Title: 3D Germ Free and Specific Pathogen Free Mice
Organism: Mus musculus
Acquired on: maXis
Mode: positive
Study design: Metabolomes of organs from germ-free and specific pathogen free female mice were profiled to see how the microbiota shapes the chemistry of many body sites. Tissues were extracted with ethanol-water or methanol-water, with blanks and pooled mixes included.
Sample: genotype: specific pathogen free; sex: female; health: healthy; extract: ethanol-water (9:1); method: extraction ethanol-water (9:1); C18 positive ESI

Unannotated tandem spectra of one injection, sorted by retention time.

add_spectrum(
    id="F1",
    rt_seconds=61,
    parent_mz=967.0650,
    mz=np.array([223.0479, 293.2466, 351.2484, 478.8947, 534.6121, 572.7889, 638.7648, 705.2764, 707.7650, 714.3909, 793.6812, 918.9046, 922.0082, 923.0090]),
    RelativeIntensity=np.array([0.081, 0.103, 0.147, 0.109, 0.103, 0.099, 0.127, 0.099, 0.097, 0.087, 0.123, 0.085, 1.000, 0.415])
)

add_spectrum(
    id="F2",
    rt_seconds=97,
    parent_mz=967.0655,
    mz=np.array([112.0421, 115.0433, 155.0936, 413.2841, 425.0249, 437.0341, 637.6401, 681.0876, 748.5927, 766.7089, 771.7258, 922.0066, 923.0121, 924.0096]),
    RelativeIntensity=np.array([0.094, 0.112, 0.128, 0.069, 0.087, 0.071, 0.077, 0.071, 0.063, 0.079, 0.094, 1.000, 0.193, 0.096])
)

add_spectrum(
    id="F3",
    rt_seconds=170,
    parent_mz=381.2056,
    mz=np.array([92.9381, 120.9721, 124.0921, 136.0644, 148.0666, 162.0800, 163.0767, 188.0594, 192.0522, 206.0665, 207.9952, 234.0651, 251.0135, 252.0721]),
    RelativeIntensity=np.array([0.116, 0.128, 0.118, 0.219, 0.162, 0.653, 0.113, 0.282, 0.272, 0.194, 0.126, 0.312, 0.116, 1.000])
)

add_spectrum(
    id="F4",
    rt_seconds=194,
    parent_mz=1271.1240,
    mz=np.array([106.0701, 107.0741, 160.0446, 174.0582, 192.0513, 328.0981, 350.1156, 350.1784, 351.1176, 352.1117, 353.1063, 372.0906, 922.0125, 1107.0280]),
    RelativeIntensity=np.array([0.065, 0.063, 0.111, 0.062, 0.109, 0.066, 1.000, 0.070, 0.178, 0.134, 0.077, 0.179, 0.212, 0.071])
)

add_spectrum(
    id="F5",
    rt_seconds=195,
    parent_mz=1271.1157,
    mz=np.array([105.1434, 106.0701, 174.0566, 191.0816, 194.0496, 211.0682, 334.0837, 350.1188, 351.1198, 352.1093, 373.0965, 922.0171, 1064.4031, 1076.5717]),
    RelativeIntensity=np.array([0.065, 0.111, 0.120, 0.073, 0.080, 0.063, 0.070, 1.000, 0.416, 0.128, 0.098, 0.139, 0.075, 0.078])
)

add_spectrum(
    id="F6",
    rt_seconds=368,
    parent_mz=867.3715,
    mz=np.array([135.0105, 301.1729, 343.1334, 344.1836, 393.3113, 437.1925, 453.1648, 453.2348, 454.1687, 455.1624, 456.1761, 472.1069, 543.3389, 750.3397]),
    RelativeIntensity=np.array([0.092, 0.074, 0.105, 0.093, 0.076, 0.119, 1.000, 0.124, 0.488, 0.212, 0.072, 0.074, 0.081, 0.078])
)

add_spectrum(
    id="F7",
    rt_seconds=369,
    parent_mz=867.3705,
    mz=np.array([187.1425, 265.0716, 368.9955, 393.3145, 396.7112, 437.1899, 453.1650, 453.2383, 454.1665, 454.2430, 455.1682, 489.1763, 543.1441, 600.6999]),
    RelativeIntensity=np.array([0.073, 0.070, 0.072, 0.078, 0.073, 0.197, 1.000, 0.106, 0.235, 0.085, 0.106, 0.080, 0.070, 0.076])
)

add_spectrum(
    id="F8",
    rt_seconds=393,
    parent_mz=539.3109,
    mz=np.array([86.1026, 125.1016, 146.9855, 184.0731, 272.0360, 310.2438, 325.2058, 337.2722, 337.3510, 338.2775, 395.4858, 449.7666, 483.2491, 484.2458]),
    RelativeIntensity=np.array([0.159, 0.108, 0.330, 0.615, 0.100, 0.120, 0.105, 0.223, 0.142, 0.138, 0.114, 0.100, 1.000, 0.127])
)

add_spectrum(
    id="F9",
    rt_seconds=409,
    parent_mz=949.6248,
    mz=np.array([104.1148, 184.0733, 262.0864, 459.2406, 461.2560, 490.0735, 496.2841, 496.3376, 497.3482, 498.3476, 499.4116, 518.3167, 518.3973, 852.4742]),
    RelativeIntensity=np.array([0.216, 0.182, 0.096, 0.136, 0.259, 0.096, 0.115, 1.000, 0.500, 0.123, 0.117, 0.335, 0.107, 0.155])
)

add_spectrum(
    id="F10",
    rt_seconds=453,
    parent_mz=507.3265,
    mz=np.array([98.9931, 123.0514, 142.0710, 170.0272, 184.1148, 203.0710, 215.1132, 227.0108, 255.0197, 323.1158, 339.0217, 354.1716, 461.2187, 507.3278]),
    RelativeIntensity=np.array([0.074, 0.076, 0.076, 0.078, 0.121, 0.084, 0.076, 0.110, 0.080, 0.094, 0.076, 0.082, 0.082, 1.000])
)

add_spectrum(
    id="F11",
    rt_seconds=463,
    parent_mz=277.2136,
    mz=np.array([91.0595, 93.0378, 103.0565, 121.0319, 121.0683, 122.0336, 149.0268, 153.0752, 167.0391, 187.1180, 201.0464, 204.0891, 217.0972, 233.1373]),
    RelativeIntensity=np.array([0.091, 0.081, 0.072, 0.151, 0.096, 0.089, 1.000, 0.079, 0.076, 0.079, 0.076, 0.088, 0.085, 0.074])
)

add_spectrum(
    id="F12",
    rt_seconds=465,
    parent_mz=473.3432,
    mz=np.array([75.9511, 140.0735, 167.0158, 189.0371, 215.1743, 223.2022, 229.0578, 285.1740, 345.9817, 355.2870, 391.2740, 414.1086, 421.2219, 473.3441]),
    RelativeIntensity=np.array([0.084, 0.084, 0.096, 0.081, 0.088, 0.094, 0.108, 0.078, 0.099, 0.105, 0.088, 0.096, 0.119, 1.000])
)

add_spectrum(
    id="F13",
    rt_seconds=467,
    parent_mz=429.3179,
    mz=np.array([153.0679, 173.0498, 173.1623, 200.1245, 221.1373, 238.1815, 270.2392, 311.2952, 311.3478, 320.1356, 325.3260, 327.0835, 374.2262, 429.3190]),
    RelativeIntensity=np.array([0.065, 0.062, 0.070, 0.070, 0.076, 0.073, 0.064, 0.075, 0.060, 0.061, 0.107, 0.078, 0.062, 1.000])
)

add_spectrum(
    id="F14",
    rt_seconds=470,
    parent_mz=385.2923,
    mz=np.array([81.0773, 91.0622, 95.0947, 114.0943, 147.1212, 171.1227, 210.1493, 215.1831, 231.1113, 239.2317, 271.0762, 295.1422, 324.3264, 385.2913]),
    RelativeIntensity=np.array([0.045, 0.046, 0.057, 0.048, 0.045, 0.052, 0.039, 0.050, 0.044, 0.045, 0.044, 0.057, 0.141, 1.000])
)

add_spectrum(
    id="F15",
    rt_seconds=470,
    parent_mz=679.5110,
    mz=np.array([210.1134, 284.2182, 304.2682, 330.0126, 333.2379, 349.2747, 350.1985, 350.2637, 351.2489, 352.2513, 353.2559, 386.0151, 444.1270, 677.4780]),
    RelativeIntensity=np.array([0.082, 0.081, 0.096, 0.085, 0.098, 0.096, 0.085, 0.292, 1.000, 0.289, 0.083, 0.081, 0.085, 0.107])
)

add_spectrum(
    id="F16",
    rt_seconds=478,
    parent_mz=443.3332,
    mz=np.array([116.0733, 139.0744, 163.1138, 191.1229, 197.2024, 206.1362, 226.2180, 233.0344, 239.2412, 309.2890, 315.2794, 317.2154, 394.9082, 443.3337]),
    RelativeIntensity=np.array([0.143, 0.124, 0.262, 0.168, 0.134, 0.109, 0.126, 0.117, 0.122, 0.189, 0.141, 0.138, 0.136, 1.000])
)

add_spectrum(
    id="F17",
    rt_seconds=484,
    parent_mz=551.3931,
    mz=np.array([135.1168, 157.1002, 197.1212, 201.1014, 206.1360, 245.1371, 303.1251, 321.2332, 374.2544, 374.7529, 375.2766, 375.7514, 548.3160, 549.3447]),
    RelativeIntensity=np.array([0.183, 0.158, 0.156, 0.177, 0.161, 0.188, 0.147, 0.213, 1.000, 0.145, 0.145, 0.174, 0.283, 0.199])
)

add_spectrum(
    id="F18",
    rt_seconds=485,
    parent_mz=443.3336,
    mz=np.array([123.0802, 123.1177, 131.0377, 131.0901, 140.0691, 167.1728, 170.0922, 179.1510, 183.0807, 197.0769, 207.1392, 226.1374, 259.0513, 443.3324]),
    RelativeIntensity=np.array([0.103, 0.128, 0.114, 0.112, 0.122, 0.116, 0.109, 0.107, 0.134, 0.107, 0.132, 0.107, 0.103, 1.000])
)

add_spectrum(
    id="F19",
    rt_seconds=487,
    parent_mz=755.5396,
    mz=np.array([141.1556, 174.1210, 377.2640, 378.2630, 386.0545, 397.2365, 398.2323, 399.2185, 401.2659, 401.3359, 402.2683, 403.2702, 405.2160, 405.2942]),
    RelativeIntensity=np.array([0.033, 0.033, 0.345, 0.089, 0.033, 0.109, 0.058, 0.036, 1.000, 0.042, 0.219, 0.102, 0.033, 0.034])
)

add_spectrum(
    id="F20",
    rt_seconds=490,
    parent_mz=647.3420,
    mz=np.array([136.1006, 167.0724, 184.0717, 235.1327, 291.1983, 293.1699, 293.2099, 295.1809, 334.2876, 335.2562, 344.2254, 377.2679, 427.2943, 647.3399]),
    RelativeIntensity=np.array([0.140, 0.158, 0.160, 0.138, 0.135, 0.207, 0.487, 0.253, 0.150, 0.195, 0.232, 0.370, 0.158, 1.000])
)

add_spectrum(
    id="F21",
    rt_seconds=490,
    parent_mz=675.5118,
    mz=np.array([304.0742, 318.1706, 319.2281, 321.1614, 321.1938, 321.2415, 321.2804, 322.2429, 323.2173, 333.2400, 374.2587, 377.2670, 377.3474, 657.4177]),
    RelativeIntensity=np.array([0.096, 0.113, 0.110, 0.120, 0.181, 1.000, 0.147, 0.196, 0.115, 0.099, 0.147, 0.490, 0.095, 0.093])
)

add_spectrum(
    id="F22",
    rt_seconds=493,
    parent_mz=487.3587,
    mz=np.array([132.1045, 145.1077, 149.0053, 149.1388, 151.1336, 187.1451, 205.1638, 224.1270, 246.1712, 257.1921, 261.1956, 408.3643, 471.3077, 487.3554]),
    RelativeIntensity=np.array([0.152, 0.146, 0.150, 0.135, 0.137, 0.162, 0.131, 0.127, 0.158, 0.133, 0.133, 0.139, 0.158, 1.000])
)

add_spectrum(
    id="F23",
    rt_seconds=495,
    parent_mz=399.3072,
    mz=np.array([59.0473, 91.0697, 93.0876, 96.0956, 121.1047, 143.0915, 167.0107, 184.0763, 185.0816, 202.1542, 296.2941, 298.2957, 311.2880, 399.3069]),
    RelativeIntensity=np.array([0.138, 0.145, 0.147, 0.136, 0.151, 0.169, 0.147, 0.226, 0.143, 0.162, 0.151, 0.149, 0.138, 1.000])
)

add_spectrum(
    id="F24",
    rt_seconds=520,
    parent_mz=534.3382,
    mz=np.array([170.0999, 239.2103, 251.0453, 306.8083, 307.1112, 363.1696, 364.1695, 366.1563, 405.2014, 419.2333, 420.2334, 422.2174, 497.2818, 534.3365]),
    RelativeIntensity=np.array([0.146, 0.111, 0.196, 0.120, 0.364, 1.000, 0.302, 0.118, 0.111, 0.606, 0.161, 0.204, 0.187, 0.605])
)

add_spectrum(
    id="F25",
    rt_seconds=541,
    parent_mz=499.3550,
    mz=np.array([112.1178, 135.0521, 135.0821, 139.1342, 149.1098, 155.0688, 172.1384, 173.0079, 184.8897, 335.2151, 336.2297, 357.1368, 456.1890, 499.3567]),
    RelativeIntensity=np.array([0.181, 0.227, 0.220, 0.214, 0.333, 0.220, 0.197, 0.201, 0.246, 0.751, 0.259, 0.304, 0.184, 1.000])
)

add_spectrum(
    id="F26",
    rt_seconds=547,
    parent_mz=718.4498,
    mz=np.array([117.0926, 161.1168, 235.1326, 236.9986, 244.8694, 335.1821, 336.2456, 363.2877, 377.3008, 425.3321, 546.3051, 546.4103, 716.4658, 718.4526]),
    RelativeIntensity=np.array([0.167, 0.142, 0.208, 0.144, 0.212, 0.162, 0.146, 0.151, 0.148, 0.160, 0.201, 0.158, 0.151, 1.000])
)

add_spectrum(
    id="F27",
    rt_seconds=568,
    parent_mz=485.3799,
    mz=np.array([82.0431, 143.0393, 148.9874, 243.2361, 283.2774, 332.2519, 370.8728, 387.4656, 406.7876, 412.2180, 421.3080, 427.4052, 483.3335, 485.3807]),
    RelativeIntensity=np.array([0.120, 0.140, 0.124, 0.154, 0.122, 0.126, 0.128, 0.126, 0.126, 0.126, 0.122, 0.122, 0.199, 1.000])
)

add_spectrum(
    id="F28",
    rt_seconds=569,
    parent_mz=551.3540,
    mz=np.array([167.0750, 168.0837, 181.0636, 185.0837, 217.0827, 222.1109, 249.1903, 267.2607, 268.1779, 364.1318, 439.2239, 491.3286, 549.3395, 551.3540]),
    RelativeIntensity=np.array([0.163, 0.156, 0.179, 0.358, 0.161, 0.165, 0.142, 0.161, 0.154, 0.158, 0.209, 0.165, 0.167, 1.000])
)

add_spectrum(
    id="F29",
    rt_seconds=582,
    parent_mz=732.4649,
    mz=np.array([184.0736, 276.0368, 288.1578, 306.1680, 344.7731, 346.1401, 374.1830, 404.2487, 431.0117, 560.3344, 620.3431, 672.4399, 711.7777, 732.4604]),
    RelativeIntensity=np.array([0.229, 0.109, 0.117, 0.280, 0.100, 0.098, 0.111, 0.101, 0.117, 0.212, 0.117, 0.127, 0.112, 1.000])
)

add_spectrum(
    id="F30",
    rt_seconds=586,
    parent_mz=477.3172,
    mz=np.array([119.0689, 153.0560, 199.0937, 205.1895, 211.0981, 231.1746, 361.2354, 365.1943, 366.1892, 433.2893, 433.3431, 475.3372, 475.3665, 477.3176]),
    RelativeIntensity=np.array([0.143, 0.232, 0.129, 0.133, 0.129, 0.131, 0.137, 0.302, 0.177, 0.149, 0.139, 0.302, 0.202, 1.000])
)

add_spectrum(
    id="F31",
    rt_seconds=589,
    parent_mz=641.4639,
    mz=np.array([234.1503, 250.1480, 262.1428, 280.1535, 281.1323, 281.1566, 298.1681, 299.1696, 340.1793, 472.2682, 477.3188, 478.3074, 584.3815, 639.4120]),
    RelativeIntensity=np.array([0.445, 0.247, 0.276, 0.877, 0.238, 0.570, 0.307, 0.196, 0.234, 0.218, 1.000, 0.256, 0.252, 0.229])
)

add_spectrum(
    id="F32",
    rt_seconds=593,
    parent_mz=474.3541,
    mz=np.array([101.0624, 153.0568, 171.0638, 197.0904, 221.0069, 232.0942, 250.1022, 362.2290, 362.4301, 363.2293, 365.1903, 471.3352, 471.3766, 474.3532]),
    RelativeIntensity=np.array([0.061, 0.134, 0.082, 0.149, 0.057, 0.061, 0.094, 0.280, 0.068, 0.081, 0.079, 0.094, 0.076, 1.000])
)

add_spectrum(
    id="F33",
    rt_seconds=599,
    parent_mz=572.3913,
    mz=np.array([107.9790, 163.0732, 175.1108, 202.1208, 220.1316, 230.1193, 248.1346, 266.1396, 401.1622, 414.2627, 460.2639, 489.4140, 512.3741, 572.3931]),
    RelativeIntensity=np.array([0.151, 0.148, 0.268, 0.238, 0.266, 0.151, 0.301, 0.195, 0.179, 0.191, 0.240, 0.151, 0.329, 1.000])
)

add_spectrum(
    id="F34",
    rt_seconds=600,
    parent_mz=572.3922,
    mz=np.array([177.0909, 202.1230, 222.0426, 237.1119, 248.1276, 249.1337, 291.2348, 351.1813, 400.2419, 403.1830, 460.2658, 512.3730, 570.4232, 572.3888]),
    RelativeIntensity=np.array([0.192, 0.212, 0.147, 0.171, 0.551, 0.269, 0.141, 0.165, 0.265, 0.143, 0.157, 0.153, 0.151, 1.000])
)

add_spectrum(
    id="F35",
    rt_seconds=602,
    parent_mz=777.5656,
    mz=np.array([179.1453, 213.1147, 228.0900, 251.1393, 317.1971, 381.2182, 395.2631, 417.2574, 434.1999, 496.9355, 518.4377, 643.4551, 751.3627, 777.5720]),
    RelativeIntensity=np.array([0.158, 0.121, 0.142, 0.133, 0.129, 0.154, 0.135, 0.129, 0.127, 0.135, 0.131, 0.123, 0.121, 1.000])
)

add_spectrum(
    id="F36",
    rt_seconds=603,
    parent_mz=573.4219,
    mz=np.array([81.0808, 107.0905, 140.0688, 197.1072, 220.1008, 230.1180, 241.0719, 247.1059, 331.2399, 334.2581, 360.2122, 461.2957, 571.4093, 573.4218]),
    RelativeIntensity=np.array([0.160, 0.190, 0.169, 0.171, 0.155, 0.225, 0.268, 0.195, 0.185, 0.176, 0.183, 0.251, 0.228, 1.000])
)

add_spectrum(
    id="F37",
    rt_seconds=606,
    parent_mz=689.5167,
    mz=np.array([121.1076, 125.0992, 198.0822, 238.1534, 282.0738, 301.2138, 311.1193, 357.2414, 365.7526, 610.4683, 632.4431, 686.4202, 686.5809, 689.5177]),
    RelativeIntensity=np.array([0.087, 0.093, 0.093, 0.097, 0.101, 0.089, 0.093, 0.148, 0.087, 0.124, 0.100, 0.125, 0.131, 1.000])
)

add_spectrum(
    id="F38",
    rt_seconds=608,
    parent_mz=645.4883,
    mz=np.array([90.9843, 158.9692, 229.1480, 236.1394, 254.0996, 311.1265, 316.1853, 400.4691, 415.3066, 475.2601, 507.3453, 585.4024, 640.1415, 645.4883]),
    RelativeIntensity=np.array([0.093, 0.085, 0.088, 0.143, 0.087, 0.092, 0.094, 0.084, 0.100, 0.131, 0.087, 0.084, 0.100, 1.000])
)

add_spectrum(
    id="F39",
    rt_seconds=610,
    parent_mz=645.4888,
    mz=np.array([122.9566, 134.0192, 142.0899, 150.9065, 161.0865, 233.2314, 281.1368, 294.1734, 309.2887, 395.3029, 455.1154, 564.4463, 608.7115, 645.4905]),
    RelativeIntensity=np.array([0.135, 0.113, 0.109, 0.120, 0.126, 0.115, 0.113, 0.124, 0.122, 0.109, 0.135, 0.117, 0.113, 1.000])
)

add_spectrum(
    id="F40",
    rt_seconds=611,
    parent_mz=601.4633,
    mz=np.array([125.0240, 127.0905, 130.0974, 218.1708, 223.0986, 260.8171, 303.0215, 357.2799, 362.0412, 363.1616, 387.1568, 441.3252, 557.5097, 601.4660]),
    RelativeIntensity=np.array([0.107, 0.126, 0.122, 0.099, 0.111, 0.101, 0.099, 0.116, 0.116, 0.104, 0.106, 0.104, 0.102, 1.000])
)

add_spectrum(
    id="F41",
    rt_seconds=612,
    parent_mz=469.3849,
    mz=np.array([163.1570, 165.0618, 179.1829, 293.1754, 351.4164, 381.6616, 392.9238, 397.1473, 417.3760, 421.3327, 424.4558, 430.3282, 431.3722, 469.3834]),
    RelativeIntensity=np.array([0.100, 0.096, 0.077, 0.077, 0.085, 0.077, 0.082, 0.085, 0.085, 0.077, 0.083, 0.085, 0.094, 1.000])
)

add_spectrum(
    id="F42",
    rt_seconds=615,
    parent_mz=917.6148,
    mz=np.array([415.1744, 471.2365, 472.2401, 527.2995, 528.3052, 563.2237, 581.2358, 582.2400, 583.3571, 637.3029, 675.3527, 693.3632, 731.4095, 732.4183]),
    RelativeIntensity=np.array([0.473, 0.713, 0.315, 1.000, 0.247, 0.257, 0.649, 0.216, 0.193, 0.438, 0.251, 0.206, 0.190, 0.179])
)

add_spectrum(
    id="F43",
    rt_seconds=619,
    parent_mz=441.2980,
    mz=np.array([59.9472, 121.1055, 125.1416, 133.1048, 162.1376, 195.1697, 213.0480, 223.0923, 307.2956, 357.3544, 378.1042, 394.4297, 399.2251, 439.4889]),
    RelativeIntensity=np.array([0.831, 0.909, 0.754, 0.923, 0.883, 0.727, 0.727, 0.806, 0.727, 1.000, 0.870, 0.779, 0.754, 0.727])
)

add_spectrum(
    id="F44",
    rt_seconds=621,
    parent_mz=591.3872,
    mz=np.array([97.1076, 178.0898, 211.0641, 211.0930, 213.0772, 255.1207, 335.2113, 419.2360, 420.2429, 476.2622, 479.2582, 531.3615, 589.3986, 591.3834]),
    RelativeIntensity=np.array([0.104, 0.125, 0.194, 0.101, 0.249, 0.126, 0.128, 0.191, 0.171, 0.101, 0.156, 0.124, 0.110, 1.000])
)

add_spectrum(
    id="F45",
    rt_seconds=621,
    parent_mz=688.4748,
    mz=np.array([251.0977, 269.1049, 308.1443, 408.1959, 576.3426, 576.3786, 579.3273, 581.3268, 627.4499, 628.4495, 629.4793, 685.4343, 686.4491, 688.4696]),
    RelativeIntensity=np.array([0.229, 0.253, 0.227, 0.178, 0.395, 0.186, 0.176, 0.171, 0.181, 0.214, 0.190, 0.443, 0.419, 1.000])
)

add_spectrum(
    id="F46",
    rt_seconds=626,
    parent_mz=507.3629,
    mz=np.array([97.0821, 122.9720, 124.0478, 189.0125, 197.0291, 293.0966, 323.0799, 371.1847, 449.3829, 504.4007, 505.2910, 505.3539, 505.3960, 507.3635]),
    RelativeIntensity=np.array([0.161, 0.143, 0.145, 0.145, 0.166, 0.138, 0.138, 0.182, 0.143, 0.141, 0.141, 0.152, 0.210, 1.000])
)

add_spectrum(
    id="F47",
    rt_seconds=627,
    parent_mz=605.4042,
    mz=np.array([184.2063, 207.0673, 225.0797, 282.3161, 283.3206, 319.2074, 433.2535, 483.7045, 490.3126, 493.2683, 545.3850, 602.4395, 603.4329, 605.4014]),
    RelativeIntensity=np.array([0.152, 0.213, 0.289, 0.375, 0.148, 0.175, 0.160, 0.158, 0.306, 0.156, 0.158, 1.000, 0.475, 0.667])
)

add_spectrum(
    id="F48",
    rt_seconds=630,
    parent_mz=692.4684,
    mz=np.array([234.7913, 251.1019, 309.1663, 461.3620, 610.4674, 611.4562, 629.4544, 632.4586, 633.4649, 633.5004, 688.4692, 689.4752, 690.4759, 692.4727]),
    RelativeIntensity=np.array([0.133, 0.147, 0.135, 0.137, 0.163, 0.163, 0.352, 0.147, 0.219, 0.185, 0.169, 0.503, 0.159, 1.000])
)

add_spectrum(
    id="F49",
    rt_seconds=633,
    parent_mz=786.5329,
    mz=np.array([53.0529, 124.0904, 125.0921, 184.0738, 249.0021, 284.8218, 312.9704, 340.0693, 341.1956, 378.9941, 420.3211, 452.1519, 557.2346, 663.4333]),
    RelativeIntensity=np.array([0.118, 1.000, 0.099, 0.130, 0.120, 0.103, 0.106, 0.103, 0.104, 0.123, 0.111, 0.110, 0.113, 0.118])
)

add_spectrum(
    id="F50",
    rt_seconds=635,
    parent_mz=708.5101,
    mz=np.array([219.1376, 343.0266, 439.2049, 495.2668, 496.2640, 551.3287, 552.3267, 553.3280, 607.3901, 607.4578, 608.3965, 609.4257, 663.4537, 664.4587]),
    RelativeIntensity=np.array([0.135, 0.131, 0.199, 0.598, 0.128, 0.878, 0.494, 0.228, 1.000, 0.136, 0.399, 0.136, 0.657, 0.222])
)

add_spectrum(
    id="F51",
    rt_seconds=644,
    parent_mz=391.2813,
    mz=np.array([106.0870, 134.0998, 149.0283, 165.0206, 184.1093, 186.0916, 190.1620, 322.2540, 323.2575, 335.1566, 345.2795, 389.2146, 389.2475, 389.3021]),
    RelativeIntensity=np.array([0.186, 1.000, 0.269, 0.158, 0.177, 0.164, 0.226, 0.477, 0.489, 0.214, 0.266, 0.170, 0.220, 0.177])
)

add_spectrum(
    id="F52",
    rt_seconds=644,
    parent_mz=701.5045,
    mz=np.array([165.0130, 177.1185, 269.1487, 297.1295, 334.9019, 337.2377, 382.8736, 393.1045, 397.2616, 459.3397, 460.3206, 589.4187, 698.4712, 701.5029]),
    RelativeIntensity=np.array([0.149, 0.146, 0.134, 0.132, 0.166, 0.144, 0.134, 0.192, 0.180, 0.146, 0.156, 0.141, 0.132, 1.000])
)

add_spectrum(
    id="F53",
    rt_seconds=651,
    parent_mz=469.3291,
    mz=np.array([95.0909, 99.0524, 104.9946, 127.0927, 167.0853, 174.0606, 197.0767, 227.2145, 329.1790, 400.3343, 423.1827, 466.5410, 467.5497, 469.3251]),
    RelativeIntensity=np.array([0.309, 0.285, 0.261, 0.324, 0.333, 0.372, 0.300, 0.280, 0.290, 0.295, 0.285, 0.338, 0.275, 1.000])
)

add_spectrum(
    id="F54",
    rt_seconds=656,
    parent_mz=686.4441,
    mz=np.array([87.0525, 203.1319, 234.1736, 242.1029, 252.8784, 254.1412, 296.2122, 398.1738, 467.2863, 529.3947, 683.4308, 684.6273, 684.9426, 686.4346]),
    RelativeIntensity=np.array([0.312, 0.406, 0.381, 0.302, 0.357, 0.327, 0.307, 0.302, 0.322, 0.307, 0.559, 0.357, 0.351, 1.000])
)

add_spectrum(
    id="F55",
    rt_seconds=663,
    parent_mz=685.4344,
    mz=np.array([115.0818, 155.9416, 200.1276, 203.1267, 218.0154, 259.1219, 359.2119, 363.2452, 426.3298, 540.3782, 568.4404, 625.4819, 683.4257, 685.4315]),
    RelativeIntensity=np.array([0.127, 0.095, 0.108, 0.116, 0.102, 0.102, 0.095, 0.100, 0.094, 0.098, 0.113, 0.105, 0.103, 1.000])
)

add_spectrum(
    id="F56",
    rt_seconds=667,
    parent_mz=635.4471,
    mz=np.array([89.0664, 101.0745, 151.0774, 158.0983, 158.9693, 250.9883, 284.8050, 323.0871, 468.3436, 521.3060, 523.3196, 524.3315, 633.4310, 635.4455]),
    RelativeIntensity=np.array([0.128, 0.116, 0.123, 0.106, 0.120, 0.111, 0.106, 0.109, 0.116, 0.236, 0.224, 0.142, 0.250, 1.000])
)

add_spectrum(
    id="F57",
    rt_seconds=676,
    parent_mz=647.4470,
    mz=np.array([190.1484, 201.0591, 211.0616, 211.0942, 229.0728, 243.1770, 304.1524, 313.2129, 327.3637, 395.0026, 491.3508, 535.3215, 588.4254, 647.4449]),
    RelativeIntensity=np.array([0.175, 0.172, 0.440, 0.172, 0.236, 0.263, 0.207, 0.172, 0.175, 0.183, 0.191, 0.260, 0.215, 1.000])
)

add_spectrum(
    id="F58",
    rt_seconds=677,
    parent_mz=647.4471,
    mz=np.array([164.1206, 193.0526, 211.0612, 229.0737, 286.1501, 304.1549, 305.1601, 336.1183, 378.2230, 475.3102, 535.3234, 587.4396, 587.5392, 647.4508]),
    RelativeIntensity=np.array([0.135, 0.288, 0.357, 0.278, 0.143, 0.176, 0.168, 0.133, 0.152, 0.195, 0.185, 0.182, 0.147, 1.000])
)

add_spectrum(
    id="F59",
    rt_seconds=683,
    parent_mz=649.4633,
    mz=np.array([121.0717, 149.0661, 158.9693, 181.0902, 211.0596, 213.0766, 521.1438, 535.3170, 537.3365, 538.3544, 619.8361, 647.4468, 647.7084, 649.4639]),
    RelativeIntensity=np.array([0.073, 0.074, 0.093, 0.067, 0.090, 0.089, 0.066, 0.090, 0.180, 0.092, 0.085, 0.409, 0.093, 1.000])
)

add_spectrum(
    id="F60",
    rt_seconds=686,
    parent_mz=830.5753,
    mz=np.array([270.1544, 289.0005, 300.8835, 316.1542, 320.8618, 415.1697, 419.3195, 424.2511, 515.1851, 556.2641, 631.3366, 770.5560, 771.5608, 830.5757]),
    RelativeIntensity=np.array([0.118, 0.119, 0.129, 0.110, 0.110, 0.108, 0.118, 0.118, 0.127, 0.110, 0.116, 0.119, 0.147, 1.000])
)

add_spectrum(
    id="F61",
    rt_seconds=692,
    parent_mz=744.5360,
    mz=np.array([219.0231, 308.1563, 322.3625, 333.9717, 348.9761, 461.2984, 529.4863, 575.3666, 590.1699, 632.4058, 684.5059, 702.2974, 742.5198, 744.5363]),
    RelativeIntensity=np.array([0.068, 0.060, 0.062, 0.060, 0.071, 0.062, 0.070, 0.068, 0.061, 0.074, 0.095, 0.058, 0.115, 1.000])
)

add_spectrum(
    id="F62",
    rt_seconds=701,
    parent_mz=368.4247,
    mz=np.array([98.9240, 101.0647, 113.1009, 135.0823, 137.0182, 183.1937, 184.1716, 184.8845, 186.1326, 193.0073, 299.1413, 324.3195, 327.2312, 368.4213]),
    RelativeIntensity=np.array([0.128, 0.140, 0.130, 0.144, 0.137, 0.167, 0.119, 0.156, 0.126, 0.126, 0.114, 0.265, 0.137, 1.000])
)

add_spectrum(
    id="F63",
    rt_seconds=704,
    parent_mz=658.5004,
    mz=np.array([154.0137, 205.0530, 225.0775, 226.0815, 419.9584, 432.2364, 434.2511, 452.2744, 544.3597, 546.3713, 550.3440, 601.4436, 656.4831, 658.5005]),
    RelativeIntensity=np.array([0.056, 0.047, 0.091, 0.052, 0.052, 0.066, 0.059, 0.051, 0.106, 0.100, 0.054, 0.047, 0.172, 1.000])
)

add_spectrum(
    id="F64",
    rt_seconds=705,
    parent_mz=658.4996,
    mz=np.array([119.0992, 162.9985, 176.0407, 225.0737, 371.1747, 434.2482, 468.0678, 544.3569, 546.3757, 547.3719, 601.4478, 611.5047, 656.5107, 658.5002]),
    RelativeIntensity=np.array([0.059, 0.072, 0.055, 0.103, 0.074, 0.085, 0.055, 0.071, 0.163, 0.162, 0.065, 0.056, 0.060, 1.000])
)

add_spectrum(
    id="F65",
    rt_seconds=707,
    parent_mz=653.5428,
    mz=np.array([137.1601, 163.1128, 190.1217, 192.1373, 195.1005, 225.0758, 236.1367, 243.0874, 251.1365, 264.1223, 266.1214, 313.2026, 488.4119, 546.3942]),
    RelativeIntensity=np.array([0.169, 0.148, 0.148, 0.214, 0.136, 0.133, 0.262, 0.171, 0.190, 1.000, 0.162, 0.136, 0.155, 0.152])
)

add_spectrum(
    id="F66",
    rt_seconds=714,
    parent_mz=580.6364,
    mz=np.array([104.1105, 166.1154, 182.1296, 254.2834, 273.0599, 282.3154, 296.1437, 326.3971, 342.1619, 443.1474, 492.5455, 511.5642, 526.2935, 543.1395]),
    RelativeIntensity=np.array([0.160, 0.163, 0.156, 0.452, 0.230, 1.000, 0.153, 0.153, 0.148, 0.170, 0.189, 0.316, 0.160, 0.146])
)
